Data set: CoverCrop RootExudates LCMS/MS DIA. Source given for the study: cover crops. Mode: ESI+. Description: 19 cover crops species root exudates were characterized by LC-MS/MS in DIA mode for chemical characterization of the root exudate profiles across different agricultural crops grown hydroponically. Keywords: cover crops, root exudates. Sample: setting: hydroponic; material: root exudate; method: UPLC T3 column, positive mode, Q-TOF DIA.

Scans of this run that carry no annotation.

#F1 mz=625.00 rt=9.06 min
m/z;relative abundance
439.2307;51
367.1532;59
361.1361;27
357.2617;25
340.1911;46
297.2987;20
296.2954;100
179.1311;28
131.0496;36
112.0762;38

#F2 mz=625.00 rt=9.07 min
m/z;relative abundance
439.2305;85
367.1526;100
361.1358;48
357.2609;36
340.1912;92
296.2952;91
179.1307;59
161.0597;37
131.0496;80
112.0761;83

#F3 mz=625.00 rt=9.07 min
m/z;relative abundance
439.2309;83
367.1530;100
362.1724;33
361.1358;43
340.1915;96
296.2952;43
179.1309;59
161.0602;37
131.0495;74
112.0760;80

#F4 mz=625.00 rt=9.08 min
m/z;relative abundance
523.2540;51
439.2325;77
367.1544;99
361.1372;43
357.2622;35
340.1922;90
179.1313;59
161.0603;37
131.0497;72
112.0761;100

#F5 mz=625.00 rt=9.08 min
m/z;relative abundance
523.2521;89
445.3135;43
439.2308;81
367.1533;100
361.1370;44
340.1913;61
179.1309;37
135.0443;38
131.0496;47
112.0762;52

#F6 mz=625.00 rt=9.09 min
m/z;relative abundance
605.3879;33
523.2520;100
445.3132;39
439.2306;77
401.2876;40
383.2043;33
367.1528;76
361.1359;32
357.2610;34
135.0444;31

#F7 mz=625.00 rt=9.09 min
m/z;relative abundance
605.3867;30
523.2518;100
451.2307;30
445.3141;30
439.2308;76
401.2876;44
383.2041;36
367.1525;53
357.2614;27
324.3264;29

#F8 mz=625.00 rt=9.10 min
m/z;relative abundance
605.3882;29
524.2556;25
523.2523;100
451.2313;48
445.3139;26
439.2313;77
401.2878;48
383.2044;35
367.1530;35
324.3270;31

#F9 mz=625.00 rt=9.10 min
m/z;relative abundance
605.3874;26
524.2557;26
523.2517;100
451.2307;59
445.3135;23
439.2313;78
401.2878;50
383.2046;27
367.1527;23
324.3264;25

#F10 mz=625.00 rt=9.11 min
m/z;relative abundance
605.3872;24
524.2552;25
523.2518;100
451.2308;64
445.3138;20
439.2309;70
401.2880;49
383.2044;17
357.2610;16
324.3264;17

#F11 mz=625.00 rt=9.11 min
m/z;relative abundance
605.3876;23
524.2562;25
523.2518;100
452.2340;13
451.2310;64
445.3143;21
440.2344;14
439.2309;67
401.2878;50
357.2612;16

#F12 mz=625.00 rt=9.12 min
m/z;relative abundance
605.3879;25
524.2553;24
523.2520;100
489.3402;16
451.2311;60
445.3133;23
440.2342;17
439.2308;74
401.2879;55
357.2613;19
